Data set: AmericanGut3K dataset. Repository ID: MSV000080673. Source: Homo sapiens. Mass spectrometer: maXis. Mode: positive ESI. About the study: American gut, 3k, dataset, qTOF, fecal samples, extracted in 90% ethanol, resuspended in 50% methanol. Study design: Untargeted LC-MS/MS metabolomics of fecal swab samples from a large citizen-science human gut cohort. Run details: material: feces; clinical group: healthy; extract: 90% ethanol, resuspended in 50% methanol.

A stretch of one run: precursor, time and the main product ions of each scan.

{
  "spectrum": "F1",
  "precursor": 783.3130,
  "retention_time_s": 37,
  "msms": [[113.0574, 20], [143.0711, 42], [144.0788, 10], [154.8835, 12], [155.0687, 17], [157.0839, 10], [185.0768, 13], [203.0893, 66], [204.0915, 16], [221.0989, 100], [221.1359, 10], [222.1083, 19], [223.1147, 11], [304.0381, 10], [383.1581, 45], [384.1681, 18], [526.8072, 10], [580.3661, 14], [604.5075, 10], [605.9395, 10], [616.0919, 11], [621.9789, 9]]
}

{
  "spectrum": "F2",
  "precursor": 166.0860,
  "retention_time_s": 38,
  "msms": [[84.9575, 18], [103.0519, 5], [120.0788, 100], [121.0654, 5], [121.0827, 7], [124.0920, 5], [125.0392, 5], [125.9815, 5], [131.0472, 7], [142.9748, 3], [143.9753, 4], [143.9945, 4], [149.0175, 3], [149.0579, 9], [162.0022, 3], [166.0837, 60]]
}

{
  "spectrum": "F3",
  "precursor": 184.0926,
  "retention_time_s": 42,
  "msms": [[84.9609, 15], [97.9672, 53], [97.9911, 9], [98.9643, 7], [100.9911, 8], [113.9634, 33], [115.9762, 10], [117.9757, 9], [123.0493, 14], [125.9656, 8], [130.9452, 9], [131.9679, 8], [141.9252, 9], [141.9571, 91], [143.9527, 8], [143.9724, 8], [159.9678, 100], [169.0199, 10], [177.9599, 10], [177.9798, 8], [178.9884, 11], [184.0894, 9]]
}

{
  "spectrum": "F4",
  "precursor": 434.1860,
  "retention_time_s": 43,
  "msms": [[136.0374, 11], [159.0527, 8], [195.0642, 8], [200.0217, 10], [201.0606, 9], [202.0703, 14], [220.1101, 7], [233.2287, 8], [246.1176, 7], [251.1079, 9], [251.1821, 11], [276.1424, 7], [284.0176, 10], [306.1270, 9], [306.9996, 8], [323.1463, 7], [339.9538, 9], [366.3774, 10], [387.1646, 7], [413.0320, 10], [417.1602, 9], [434.1909, 100]]
}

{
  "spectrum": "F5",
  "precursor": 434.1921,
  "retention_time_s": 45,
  "msms": [[120.0754, 13], [169.0916, 5], [184.1519, 8], [201.0669, 5], [204.0293, 6], [214.1273, 12], [235.0547, 5], [240.0831, 8], [241.0495, 6], [267.1839, 6], [272.1385, 5], [291.1864, 6], [307.1380, 6], [310.9376, 6], [326.1689, 9], [330.1247, 5], [335.9513, 6], [347.1667, 11], [369.0334, 6], [395.4807, 7], [414.1666, 6], [434.1889, 100]]
}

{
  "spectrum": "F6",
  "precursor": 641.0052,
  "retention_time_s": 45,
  "msms": [[183.9456, 53], [201.0383, 44], [269.0185, 54], [275.1165, 41], [286.1021, 58], [309.9994, 41], [317.1068, 41], [319.0578, 63], [350.1359, 53], [355.0843, 58], [435.5009, 41], [480.4660, 42], [482.1181, 68], [524.4894, 54], [532.0348, 71], [537.9923, 51], [569.9301, 75], [582.0378, 44], [602.0232, 81], [637.9637, 47], [638.9643, 46], [641.0021, 100]]
}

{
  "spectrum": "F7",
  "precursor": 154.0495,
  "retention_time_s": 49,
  "msms": [[131.9726, 6], [136.9288, 7], [142.9610, 13], [154.0505, 100]]
}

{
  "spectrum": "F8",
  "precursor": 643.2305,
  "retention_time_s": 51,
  "msms": [[226.9064, 33], [240.0756, 31], [249.8966, 31], [271.9827, 45], [328.9938, 44], [330.0988, 39], [352.9702, 36], [364.1387, 58], [376.8932, 31], [393.9755, 48], [413.9819, 36], [426.0913, 36], [433.9574, 41], [447.9087, 30], [468.5349, 44], [486.8524, 34], [496.8131, 42], [518.0157, 39], [564.6464, 61], [602.0198, 100], [610.1912, 44], [622.0021, 37]]
}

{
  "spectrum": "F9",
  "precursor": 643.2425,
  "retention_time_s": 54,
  "msms": [[85.0291, 11], [195.1172, 10], [231.0888, 12], [240.9145, 12], [266.0441, 8], [330.0988, 22], [379.9298, 11], [409.7574, 10], [431.9312, 10], [440.0934, 11], [444.0499, 10], [449.3455, 9], [477.1707, 9], [491.8093, 15], [523.2010, 8], [542.4670, 12], [572.6104, 20], [602.0327, 18], [628.2691, 17], [637.9834, 12], [641.7273, 12], [643.2398, 100]]
}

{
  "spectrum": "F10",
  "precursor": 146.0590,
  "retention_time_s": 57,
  "msms": [[111.0194, 13], [116.9624, 8], [118.0637, 13], [118.9365, 5], [119.0602, 10], [121.9500, 7], [121.9666, 9], [123.9575, 7], [124.0194, 8], [128.0482, 11], [128.0659, 6], [128.9502, 10], [131.9608, 13], [132.9596, 9], [146.0602, 100]]
}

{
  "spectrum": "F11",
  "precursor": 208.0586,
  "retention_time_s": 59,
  "msms": [[89.0573, 3], [97.0860, 4], [103.0393, 4], [103.0748, 3], [107.0714, 4], [119.0656, 3], [122.9492, 3], [124.0549, 3], [128.0464, 11], [129.0545, 4], [138.9999, 6], [146.0594, 100], [147.0613, 4], [148.0317, 4], [157.0078, 4], [163.0977, 8], [166.9576, 3], [180.9733, 3], [183.9220, 3], [190.0502, 29]]
}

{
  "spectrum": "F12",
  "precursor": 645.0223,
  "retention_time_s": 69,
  "msms": [[127.0347, 36], [285.2499, 26], [287.9624, 24], [329.8420, 23], [330.9463, 32], [340.9539, 32], [465.9989, 27], [475.6790, 26], [497.8594, 23], [525.0943, 56], [534.7859, 23], [541.7263, 42], [549.1710, 24], [550.9530, 39], [571.8691, 30], [599.2195, 30], [600.3204, 30], [602.0301, 33], [603.2589, 29], [608.8829, 25], [642.7672, 40], [643.2385, 100]]
}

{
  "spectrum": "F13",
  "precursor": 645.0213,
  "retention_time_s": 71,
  "msms": [[181.0767, 53], [211.0946, 86], [262.0706, 100], [319.1184, 56], [323.0850, 72], [363.8193, 81], [437.0059, 67], [440.9154, 47], [486.1142, 58], [493.9233, 47], [517.0225, 47], [540.8281, 50], [565.9121, 56], [598.8646, 47], [622.7183, 56], [639.9770, 56], [640.2753, 86], [640.9902, 61], [641.5081, 64], [641.9985, 56], [643.2307, 47]]
}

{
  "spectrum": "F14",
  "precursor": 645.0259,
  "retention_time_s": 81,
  "msms": [[142.0705, 33], [269.9479, 23], [304.1100, 39], [368.0331, 21], [394.7255, 26], [424.9901, 22], [439.9695, 28], [448.5215, 20], [452.5107, 22], [463.1424, 23], [474.8223, 16], [484.1077, 23], [544.8439, 24], [560.7159, 17], [570.7555, 17], [573.2384, 19], [582.3281, 23], [586.9688, 27], [624.0828, 19], [643.2341, 100], [643.2994, 23]]
}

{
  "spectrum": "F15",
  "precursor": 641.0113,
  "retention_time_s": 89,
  "msms": [[243.0836, 27], [298.0524, 29], [341.7929, 40], [364.9681, 26], [404.0290, 35], [423.1427, 30], [439.1870, 33], [463.1486, 26], [477.8906, 50], [484.0236, 40], [526.8023, 44], [539.4532, 30], [540.0063, 27], [543.8818, 45], [582.0099, 35], [583.0430, 27], [588.5257, 33], [595.2121, 30], [602.0174, 77], [614.8154, 26], [620.1768, 29], [641.0099, 100]]
}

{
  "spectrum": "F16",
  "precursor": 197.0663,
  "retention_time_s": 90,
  "msms": [[106.9771, 9], [106.9907, 9], [113.9205, 8], [126.9703, 5], [129.9935, 11], [134.9568, 6], [137.0327, 7], [137.0556, 7], [140.0425, 15], [150.9752, 7], [155.0288, 12], [167.9715, 8], [171.9614, 6], [172.9714, 14], [174.9738, 9], [181.9881, 9], [195.1203, 9], [197.0682, 100]]
}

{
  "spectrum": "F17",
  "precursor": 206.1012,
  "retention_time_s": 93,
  "msms": [[84.9576, 2], [90.0867, 3], [118.0643, 15], [132.0832, 5], [142.0688, 2], [143.0741, 4], [144.0844, 3], [146.0598, 16], [147.0567, 2], [158.1113, 4], [159.0934, 15], [160.0796, 3], [170.0562, 4], [184.9705, 3], [186.9561, 2], [187.9308, 3], [188.0695, 100], [189.0704, 6], [190.0737, 2]]
}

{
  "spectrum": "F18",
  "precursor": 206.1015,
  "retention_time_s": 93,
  "msms": [[118.0639, 13], [118.9412, 2], [132.0777, 2], [136.9474, 2], [142.0636, 2], [143.0761, 3], [144.0786, 9], [146.0601, 23], [147.0626, 7], [151.9601, 2], [159.0885, 3], [160.0713, 5], [161.0130, 3], [163.9365, 4], [164.0038, 2], [170.0583, 4], [187.8843, 2], [187.9816, 1], [188.0697, 100], [189.0740, 17], [189.2303, 2], [190.0750, 2]]
}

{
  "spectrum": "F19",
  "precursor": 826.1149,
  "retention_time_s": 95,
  "msms": [[127.0400, 6], [188.0693, 28], [189.0781, 11], [205.0955, 22], [222.1080, 7], [267.9516, 7], [319.9623, 10], [353.9590, 6], [376.9878, 6], [407.9702, 10], [443.9067, 9], [492.7038, 6], [540.0144, 11], [575.0231, 11], [586.2290, 6], [622.0326, 100], [623.0211, 24], [624.0291, 9], [645.8156, 7], [682.6718, 6], [693.0548, 9], [784.5522, 7]]
}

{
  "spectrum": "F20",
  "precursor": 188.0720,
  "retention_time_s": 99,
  "msms": [[74.9504, 5], [97.9737, 9], [101.9417, 9], [102.9732, 9], [114.9692, 7], [116.9483, 5], [118.0669, 28], [121.9665, 5], [128.9507, 7], [131.0044, 8], [140.0476, 8], [142.0661, 6], [143.0742, 12], [144.0347, 7], [144.0782, 34], [146.0593, 62], [153.9535, 15], [163.9365, 17], [165.9852, 8], [174.8785, 5], [181.9328, 9], [188.0692, 100]]
}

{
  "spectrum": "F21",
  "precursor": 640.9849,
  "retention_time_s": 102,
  "msms": [[138.9872, 64], [314.0416, 48], [332.9131, 64], [362.9845, 62], [393.9694, 50], [412.8596, 76], [421.4835, 67], [440.1179, 52], [459.3937, 67], [466.8865, 40], [478.9713, 55], [482.3554, 60], [504.7741, 43], [519.9609, 55], [522.9526, 48], [545.7864, 57], [547.3138, 50], [552.7159, 62], [562.1688, 60], [588.6630, 43], [602.0149, 100], [605.8809, 60]]
}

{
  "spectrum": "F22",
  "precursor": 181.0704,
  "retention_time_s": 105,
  "msms": [[95.9738, 6], [97.9718, 9], [113.9663, 7], [120.9127, 4], [124.0509, 15], [125.9617, 14], [134.9422, 6], [137.9633, 8], [138.9586, 5], [139.9608, 9], [141.9255, 4], [141.9628, 12], [152.9656, 7], [159.9705, 9], [181.0703, 100]]
}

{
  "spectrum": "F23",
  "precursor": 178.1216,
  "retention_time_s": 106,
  "msms": [[95.0839, 6], [97.9714, 7], [119.0260, 11], [119.0481, 22], [119.0894, 10], [136.9314, 4], [150.0107, 6], [178.1219, 100]]
}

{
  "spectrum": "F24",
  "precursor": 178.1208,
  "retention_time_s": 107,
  "msms": [[84.9597, 5], [91.0518, 10], [108.0929, 7], [119.0472, 25], [123.0622, 5], [136.9540, 5], [141.0955, 4], [145.9443, 4], [150.0126, 5], [161.0690, 6], [178.1226, 100]]
}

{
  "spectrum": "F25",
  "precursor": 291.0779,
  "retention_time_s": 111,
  "msms": [[100.9881, 10], [115.0046, 10], [131.9528, 10], [148.9986, 10], [151.0942, 8], [171.0296, 5], [177.0424, 6], [207.0042, 6], [230.0841, 9], [230.8918, 8], [233.0689, 9], [248.0365, 6], [248.0786, 9], [268.9911, 7], [269.0658, 9], [269.8333, 5], [276.0136, 6], [289.0887, 31], [289.1231, 14], [291.0740, 100]]
}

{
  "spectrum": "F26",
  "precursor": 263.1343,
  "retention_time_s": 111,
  "msms": [[125.0811, 2], [132.1008, 4], [159.0794, 2], [217.1161, 2], [220.0243, 1], [229.0620, 2], [230.8584, 2], [233.0674, 1], [237.0015, 1], [246.0991, 2], [261.1307, 100], [263.1353, 22]]
}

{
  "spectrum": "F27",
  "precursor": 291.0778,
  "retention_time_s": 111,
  "msms": [[100.0400, 9], [130.0859, 9], [133.0134, 8], [140.0346, 8], [144.0674, 7], [145.1096, 8], [156.9753, 7], [166.0510, 7], [177.0049, 8], [182.0862, 10], [184.9501, 10], [220.0051, 11], [221.0629, 12], [230.9721, 9], [249.0494, 9], [250.7171, 8], [252.9644, 8], [262.1277, 9], [265.1041, 9], [277.8938, 10], [289.0888, 56], [291.0781, 100]]
}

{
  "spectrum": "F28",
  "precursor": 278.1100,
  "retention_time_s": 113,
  "msms": [[121.1009, 17], [139.0306, 11], [158.0251, 10], [163.0251, 15], [181.9763, 25], [192.0388, 19], [195.0512, 13], [207.0473, 16], [208.9095, 15], [217.1110, 16], [218.1034, 13], [231.9322, 33], [244.8932, 15], [247.0103, 19], [267.9868, 16], [273.9084, 14], [276.1079, 100], [278.1127, 47]]
}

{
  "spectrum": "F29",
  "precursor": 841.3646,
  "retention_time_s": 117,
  "msms": [[85.0223, 14], [129.0599, 12], [143.0680, 81], [143.9945, 11], [144.0722, 17], [145.0472, 13], [155.0627, 16], [165.8256, 9], [203.0910, 53], [221.0602, 9], [221.1009, 100], [222.1038, 21], [279.1335, 13], [329.0418, 13], [382.1661, 11], [383.1503, 39], [384.1553, 13], [441.1905, 25], [473.0580, 10], [734.1176, 12], [739.6912, 9], [763.1873, 10]]
}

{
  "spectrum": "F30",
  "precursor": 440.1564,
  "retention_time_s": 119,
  "msms": [[85.0297, 8], [143.0679, 7], [190.0466, 7], [217.0353, 7], [220.0618, 13], [240.0754, 6], [240.1085, 10], [249.0778, 7], [278.0550, 6], [286.1707, 7], [300.0988, 14], [326.0621, 8], [330.0694, 9], [330.1042, 9], [339.0830, 6], [344.0787, 6], [354.6564, 11], [375.9121, 11], [418.7818, 6], [433.4926, 10], [438.0918, 6], [440.1540, 100]]
}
